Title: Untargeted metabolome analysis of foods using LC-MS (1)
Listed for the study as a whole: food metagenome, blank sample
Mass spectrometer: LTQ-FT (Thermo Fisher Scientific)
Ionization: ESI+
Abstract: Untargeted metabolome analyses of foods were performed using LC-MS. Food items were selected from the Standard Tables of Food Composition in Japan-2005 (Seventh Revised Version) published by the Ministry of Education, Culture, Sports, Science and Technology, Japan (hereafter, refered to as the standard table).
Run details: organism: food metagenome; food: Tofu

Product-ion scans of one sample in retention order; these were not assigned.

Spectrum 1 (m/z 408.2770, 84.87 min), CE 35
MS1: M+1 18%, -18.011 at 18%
184.104=5
196.879=7
227.196=5
240.932=4
255.068=4
257.122=7
265.272=3
267.231=11
271.228=13
273.339=4
278.048=5
283.115=13
285.297=10
290.928=9
313.165=7
323.378=29
326.781=4
333.020=9
337.119=9
341.362=43
348.823=10
351.237=7
355.191=15
359.404=5
373.119=15
375.886=8
390.391=100
391.322=18

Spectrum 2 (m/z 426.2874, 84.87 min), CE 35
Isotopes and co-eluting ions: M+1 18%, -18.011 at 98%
121.156=4
158.966=3
180.082=5
192.891=6
203.255=3
245.048=6
259.294=8
260.048=2
263.215=3
280.859=4
293.255=4
320.176=7
322.198=7
328.102=8
335.290=8
339.275=12
340.260=7
348.942=3
354.074=23
357.337=7
367.027=6
368.154=11
369.400=10
385.224=20
390.757=8
408.197=100
409.381=8
411.154=17

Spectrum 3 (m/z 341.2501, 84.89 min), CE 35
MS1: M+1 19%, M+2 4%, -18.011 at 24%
135.006=2
231.160=7
245.217=3
247.243=8
305.282=3
323.277=100

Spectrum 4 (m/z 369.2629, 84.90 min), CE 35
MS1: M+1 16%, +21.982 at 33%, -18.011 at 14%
239.096=2
240.048=2
266.995=3
309.310=3
327.030=4
351.210=100

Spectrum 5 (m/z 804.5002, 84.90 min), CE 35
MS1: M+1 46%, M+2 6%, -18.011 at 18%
273.285=12
306.241=7
364.941=6
491.400=10
492.134=5
504.858=10
521.482=3
546.216=28
571.315=4
586.562=45
595.613=3
616.078=3
628.592=21
632.315=5
645.205=5
654.515=18
663.396=4
668.436=35
672.557=9
686.475=34
704.338=5
743.154=5
750.445=9
768.226=41
768.917=9
785.762=6
786.416=100
787.031=10

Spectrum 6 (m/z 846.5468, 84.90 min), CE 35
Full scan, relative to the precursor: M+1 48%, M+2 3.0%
265.161=4
266.312=3
416.974=2
459.047=2
517.548=3
628.494=3
689.318=40
690.433=17
728.710=12
729.406=29
730.473=29
746.234=4
789.418=4
793.455=12
794.351=9
810.462=4
811.371=39
812.460=40
829.451=100
830.570=73
831.471=4

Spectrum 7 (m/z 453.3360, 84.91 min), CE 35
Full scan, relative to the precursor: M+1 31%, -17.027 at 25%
187.142=4
231.079=2
233.091=3
399.271=3
405.316=2
417.413=11
435.416=100

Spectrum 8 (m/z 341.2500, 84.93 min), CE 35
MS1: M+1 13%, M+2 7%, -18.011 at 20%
121.091=2
135.077=4
231.059=7
247.154=7
299.149=3
305.162=3
323.234=100

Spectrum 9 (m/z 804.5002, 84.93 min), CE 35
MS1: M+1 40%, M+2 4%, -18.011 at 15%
278.168=9
373.259=7
489.474=5
505.501=15
507.226=7
523.587=7
545.491=11
546.461=15
586.520=54
609.425=11
614.572=14
625.546=6
627.540=9
628.531=7
645.734=15
650.731=11
663.305=18
668.544=91
670.216=6
686.316=53
704.122=17
710.512=5
743.056=6
750.496=30
768.404=92
785.603=9
786.428=100
787.351=21

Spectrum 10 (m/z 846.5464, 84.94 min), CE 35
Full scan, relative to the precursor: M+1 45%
499.321=3
578.291=5
590.280=3
689.227=49
690.454=26
728.431=8
729.529=47
730.559=30
732.280=2
747.260=4
770.527=2
793.484=9
794.426=17
811.513=74
812.634=50
821.695=3
829.510=100
830.480=83
831.340=13

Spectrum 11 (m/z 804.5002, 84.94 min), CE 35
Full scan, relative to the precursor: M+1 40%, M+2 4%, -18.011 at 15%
410.895=4
545.562=7
546.557=6
547.541=11
553.473=6
586.456=6
587.361=30
610.531=5
627.676=5
628.585=5
646.393=10
647.312=4
654.675=11
669.420=32
673.072=7
680.594=5
686.225=14
687.381=26
707.938=6
750.264=18
755.911=9
763.166=5
768.597=29
769.539=31
777.858=7
786.371=39
787.460=100
788.264=16

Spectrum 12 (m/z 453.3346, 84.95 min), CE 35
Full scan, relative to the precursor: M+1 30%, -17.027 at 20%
189.143=2
201.160=4
233.075=7
307.288=2
361.233=3
393.165=3
407.125=5
417.271=9
423.370=3
434.717=6
435.424=100
444.302=2

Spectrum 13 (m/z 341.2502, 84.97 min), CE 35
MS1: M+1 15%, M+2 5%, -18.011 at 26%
135.089=4
149.059=3
231.181=8
245.184=2
247.260=7
323.274=100

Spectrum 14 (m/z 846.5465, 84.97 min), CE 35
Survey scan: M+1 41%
641.033=2
688.591=4
689.487=32
690.492=16
728.506=8
729.539=41
730.495=24
754.343=5
793.615=5
794.504=4
803.019=7
811.519=45
812.601=29
829.548=100
830.628=72
831.471=4

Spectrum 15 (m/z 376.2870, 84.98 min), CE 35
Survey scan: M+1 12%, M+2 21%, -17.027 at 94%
151.124=3
155.161=3
196.056=8
199.014=8
208.966=8
211.006=4
245.269=6
260.943=6
263.143=7
271.338=21
285.273=6
291.255=3
295.190=7
295.809=5
309.099=2
313.236=8
314.021=5
318.361=13
319.317=7
327.218=50
339.993=17
341.329=100
345.110=15
357.174=6
358.190=73
359.064=64
361.215=14
367.398=15

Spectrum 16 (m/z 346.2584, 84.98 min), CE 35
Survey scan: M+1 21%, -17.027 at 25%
147.099=5
154.895=6
167.157=7
169.004=6
193.076=13
197.007=19
203.055=5
209.123=16
214.903=6
223.019=8
225.230=10
240.953=13
251.307=45
269.329=14
279.302=13
282.938=8
289.108=11
290.691=7
293.160=75
297.150=26
299.913=10
305.667=7
310.144=41
310.870=29
315.278=31
325.288=5
328.039=100
329.143=22

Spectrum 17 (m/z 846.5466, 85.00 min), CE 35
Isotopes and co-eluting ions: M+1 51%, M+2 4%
688.475=55
727.883=7
728.571=44
792.536=14
809.984=8
810.633=63
827.891=10
828.502=100

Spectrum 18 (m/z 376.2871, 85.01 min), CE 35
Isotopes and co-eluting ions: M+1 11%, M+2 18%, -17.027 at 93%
120.952=3
151.004=3
155.095=5
175.027=3
183.932=5
187.167=3
189.219=8
189.903=4
215.042=3
221.051=5
236.967=4
238.765=6
253.050=5
258.245=3
260.169=2
265.853=3
276.273=6
299.191=5
309.256=9
327.384=5
329.902=9
332.051=8
341.288=100
344.716=18
345.337=8
358.368=58
359.223=51
361.027=5

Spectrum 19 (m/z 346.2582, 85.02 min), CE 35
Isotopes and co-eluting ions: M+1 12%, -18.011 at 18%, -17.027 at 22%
108.988=14
127.032=11
134.855=8
137.114=16
138.053=8
138.999=7
141.005=7
151.009=10
152.813=12
179.105=15
217.072=10
225.114=17
233.225=8
235.098=20
251.210=17
269.043=9
275.230=26
278.342=17
279.310=66
293.300=56
295.360=15
297.274=17
310.352=30
311.104=42
315.173=23
322.287=22
328.217=100
329.017=37

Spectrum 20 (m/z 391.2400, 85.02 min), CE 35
148.052=2
149.021=100
166.955=51
206.967=4
209.111=3
259.756=10
261.154=5
273.071=3
278.987=74
321.004=3
331.275=5
335.395=2
336.115=3
341.253=55
342.277=53
347.310=2
356.323=3
358.693=4
359.743=5
369.375=3
372.992=19
373.815=4
375.450=3

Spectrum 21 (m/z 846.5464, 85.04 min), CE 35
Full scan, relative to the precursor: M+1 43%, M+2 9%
688.392=58
688.996=6
728.536=69
792.539=12
810.427=72
811.037=4
828.002=16
828.613=100

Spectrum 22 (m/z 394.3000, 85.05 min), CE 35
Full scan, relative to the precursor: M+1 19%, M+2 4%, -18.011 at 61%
149.969=5
155.018=16
163.194=4
209.031=2
237.158=6
245.023=6
255.268=5
257.217=6
265.247=5
271.051=8
285.034=3
296.145=7
307.120=4
322.939=22
327.108=13
333.263=11
336.362=9
341.138=100
349.005=11
349.732=10
352.884=23
358.964=7
360.203=3
365.933=6
376.341=73
377.275=18

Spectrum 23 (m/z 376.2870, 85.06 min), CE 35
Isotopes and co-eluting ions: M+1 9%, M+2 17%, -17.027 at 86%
148.922=7
151.162=5
167.095=21
171.000=5
181.080=8
195.100=6
212.953=5
232.867=5
254.969=22
267.164=5
273.244=5
284.173=19
290.116=6
291.026=15
295.335=14
306.104=5
313.248=27
319.327=7
323.153=10
327.144=7
328.696=5
335.093=32
335.914=8
341.240=100
345.045=8
357.671=19
358.411=32
359.166=84

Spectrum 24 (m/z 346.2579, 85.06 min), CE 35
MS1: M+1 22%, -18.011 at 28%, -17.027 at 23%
136.835=18
141.086=7
144.990=8
148.068=8
162.876=7
165.141=21
167.166=17
171.082=8
176.914=12
180.968=6
197.179=13
227.076=7
234.869=16
239.220=47
243.201=31
251.163=25
267.171=15
275.223=31
279.236=50
293.245=88
297.173=12
299.756=19
310.367=49
311.148=27
315.208=37
328.104=100
328.899=59
330.761=7

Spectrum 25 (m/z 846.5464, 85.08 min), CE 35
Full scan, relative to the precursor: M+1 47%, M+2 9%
687.800=3
688.460=47
728.409=60
792.463=13
810.495=60
828.506=100

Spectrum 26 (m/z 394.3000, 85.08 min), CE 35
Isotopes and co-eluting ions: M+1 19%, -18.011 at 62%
173.005=3
225.141=4
227.047=3
241.140=4
243.116=3
271.170=13
278.006=4
297.966=4
306.266=2
320.255=7
322.327=3
323.753=3
327.363=3
341.315=100
348.269=4
353.413=12
359.143=6
367.267=4
376.248=26
377.433=25
380.299=3

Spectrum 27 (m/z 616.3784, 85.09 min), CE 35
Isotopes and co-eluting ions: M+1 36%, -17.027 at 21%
251.050=5
309.018=3
323.203=4
367.340=18
407.168=3
425.172=8
439.381=2
483.134=28
523.292=3
540.700=3
541.306=41
555.294=3
581.258=3
597.961=4
599.162=100

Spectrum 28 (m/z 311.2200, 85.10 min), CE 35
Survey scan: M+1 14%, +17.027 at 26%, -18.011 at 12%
181.071=3
183.090=3
197.069=3
209.062=3
211.115=3
253.105=4
265.222=2
269.199=5
275.274=14
283.221=3
293.162=100

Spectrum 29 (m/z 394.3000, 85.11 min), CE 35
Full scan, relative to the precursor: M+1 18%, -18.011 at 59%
148.057=2
151.013=6
155.089=8
188.098=5
197.189=8
241.135=3
264.807=4
267.330=15
269.123=10
271.212=16
280.168=26
282.309=4
304.220=3
305.189=6
323.076=16
328.263=9
335.320=19
341.249=63
345.159=5
347.393=4
358.036=2
359.025=4
367.398=5
376.454=100
377.445=40

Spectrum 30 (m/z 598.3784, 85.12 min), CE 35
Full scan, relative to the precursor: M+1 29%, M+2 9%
294.001=6
383.101=8
385.271=4
397.346=2
401.239=100
414.017=6
418.728=10
430.669=10
448.219=3
457.512=5
467.206=7
486.422=4
521.203=11
531.166=5
536.597=3
538.317=5
551.786=8
557.100=6
560.334=4
563.421=3
567.218=4
579.400=22
580.415=18
581.478=5
588.965=11

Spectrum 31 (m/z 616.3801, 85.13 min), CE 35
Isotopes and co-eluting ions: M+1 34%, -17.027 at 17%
233.038=2
251.179=6
309.297=3
323.131=5
367.150=16
423.243=4
425.103=10
475.527=2
483.141=24
541.231=50
555.239=4
599.130=100

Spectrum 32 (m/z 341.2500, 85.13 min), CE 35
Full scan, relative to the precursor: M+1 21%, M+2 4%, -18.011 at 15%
188.792=3
307.380=6
325.205=100

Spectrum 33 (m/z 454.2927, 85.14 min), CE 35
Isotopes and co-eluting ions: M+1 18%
313.334=33
393.272=4
412.956=3
436.127=100

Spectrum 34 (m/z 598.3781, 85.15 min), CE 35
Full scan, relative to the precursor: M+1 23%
239.025=2
313.148=6
336.336=3
383.172=12
401.089=100
407.306=3
418.827=12
435.857=5
453.441=4
471.452=2
507.196=4
509.333=5
521.399=3
523.411=3
525.774=4
527.143=10
548.834=5
552.201=7
561.740=7
567.477=5
569.444=3
579.750=17
580.634=12

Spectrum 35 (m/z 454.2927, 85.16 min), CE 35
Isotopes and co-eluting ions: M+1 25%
313.303=36
393.243=4
408.449=2
436.130=100
437.228=3

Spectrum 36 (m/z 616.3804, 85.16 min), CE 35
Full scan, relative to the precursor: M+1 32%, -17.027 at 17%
251.207=5
323.265=3
366.707=5
367.364=13
381.275=3
483.217=27
541.112=47
599.131=100

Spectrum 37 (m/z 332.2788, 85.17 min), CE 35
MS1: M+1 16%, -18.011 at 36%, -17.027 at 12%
94.094=10
98.918=13
114.964=7
141.074=18
154.955=30
197.229=8
204.879=8
212.924=10
223.041=24
224.994=10
237.253=8
238.297=13
239.082=13
241.233=7
247.129=30
253.157=20
255.019=7
269.141=8
276.115=22
279.176=100
283.095=29
291.152=15
300.161=10
301.003=90
302.267=11
311.245=13
313.854=76
315.249=26

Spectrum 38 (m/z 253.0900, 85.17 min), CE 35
109.048=13
121.021=8
140.898=5
151.055=77
151.948=5
162.949=4
167.123=10
169.062=19
175.052=15
178.984=3
183.037=6
184.935=5
189.243=3
193.202=7
197.222=11
199.001=2
203.201=4
207.173=15
211.096=22
211.791=3
216.204=6
217.193=26
225.258=21
232.070=3
235.225=100
236.083=5
238.060=11
251.041=4

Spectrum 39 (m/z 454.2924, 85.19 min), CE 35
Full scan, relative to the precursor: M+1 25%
313.301=42
393.242=4
435.685=12
436.300=100

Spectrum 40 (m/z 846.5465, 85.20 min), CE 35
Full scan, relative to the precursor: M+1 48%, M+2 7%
688.353=42
689.492=27
728.367=67
729.436=43
792.465=13
793.414=10
810.510=62
811.564=45
828.496=100
829.530=51

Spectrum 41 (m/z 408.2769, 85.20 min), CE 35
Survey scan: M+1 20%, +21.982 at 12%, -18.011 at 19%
132.036=8
134.884=20
149.179=24
173.001=26
187.125=22
215.120=18
228.239=14
241.080=13
251.822=9
257.091=16
259.020=15
265.290=35
271.216=16
281.309=11
286.802=12
323.332=74
326.309=7
337.367=20
341.306=100
350.198=11
351.208=15
359.269=26
362.355=7
363.054=6
367.247=20
373.184=21
389.756=57
391.319=11

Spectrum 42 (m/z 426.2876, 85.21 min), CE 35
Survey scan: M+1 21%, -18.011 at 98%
189.139=6
276.225=9
281.181=9
283.034=10
300.129=7
307.296=8
312.265=8
339.190=5
349.019=4
357.225=11
366.144=5
368.150=6
372.788=4
379.212=15
380.250=9
385.059=10
389.044=9
390.194=27
392.294=6
396.001=4
399.218=4
407.354=11
408.234=100
409.114=27
409.776=4
410.416=4
411.151=4
411.912=7

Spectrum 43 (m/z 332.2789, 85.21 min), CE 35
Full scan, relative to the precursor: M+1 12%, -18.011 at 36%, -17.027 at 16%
133.022=18
135.152=26
166.946=51
174.177=11
177.079=23
188.843=82
195.153=23
207.195=23
209.146=44
211.000=12
221.122=50
225.206=25
232.235=14
233.133=39
241.037=37
243.728=27
251.218=16
253.171=19
258.250=11
263.223=23
265.043=12
279.312=88
283.171=18
291.148=11
297.147=85
300.841=45
314.281=81
315.114=100

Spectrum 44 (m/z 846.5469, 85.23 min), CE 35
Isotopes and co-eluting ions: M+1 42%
688.420=35
689.506=20
728.395=53
729.536=35
792.455=8
793.578=7
810.535=57
811.576=40
828.505=100
829.553=71

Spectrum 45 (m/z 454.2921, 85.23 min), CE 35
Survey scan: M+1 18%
282.290=2
313.227=38
314.378=44
393.185=6
394.249=4
406.313=2
436.215=100
437.226=100

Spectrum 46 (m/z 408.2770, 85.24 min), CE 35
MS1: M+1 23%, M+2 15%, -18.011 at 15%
120.881=16
154.058=10
155.048=9
173.030=8
183.039=3
229.207=8
257.199=17
259.087=3
265.286=4
267.151=8
269.144=5
271.143=12
273.214=3
275.338=7
281.210=3
299.076=9
304.068=8
323.319=44
329.681=8
341.320=95
358.173=8
361.861=10
366.741=15
372.294=5
373.252=21
376.988=25
390.307=100
391.128=52

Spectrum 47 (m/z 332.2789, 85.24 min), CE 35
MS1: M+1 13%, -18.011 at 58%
162.843=9
169.080=19
195.030=4
238.145=8
238.993=13
255.139=15
258.201=12
268.981=14
279.035=31
283.166=30
290.830=10
297.106=8
300.265=12
301.374=15
314.391=55
315.147=100

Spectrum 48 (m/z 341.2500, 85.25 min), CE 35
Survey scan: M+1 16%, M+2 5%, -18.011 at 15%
301.141=3
307.333=8
324.041=2
325.261=100

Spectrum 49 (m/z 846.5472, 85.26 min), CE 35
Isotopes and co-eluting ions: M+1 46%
688.450=35
689.586=15
728.408=70
729.452=41
792.500=14
793.223=4
810.446=50
811.572=52
828.568=100
829.609=67

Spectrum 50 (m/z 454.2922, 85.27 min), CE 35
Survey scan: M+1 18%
313.308=37
314.340=18
393.209=4
394.327=2
436.176=100
437.154=44

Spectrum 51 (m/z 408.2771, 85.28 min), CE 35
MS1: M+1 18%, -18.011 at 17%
144.900=13
155.045=27
165.076=11
176.942=82
181.077=25
183.003=25
191.073=21
213.218=21
215.123=10
219.261=37
227.244=20
229.123=31
239.797=11
256.938=41
269.295=10
282.980=13
323.301=100
337.389=11
342.707=34
344.346=12
359.061=27
372.340=17
387.758=8
391.460=53
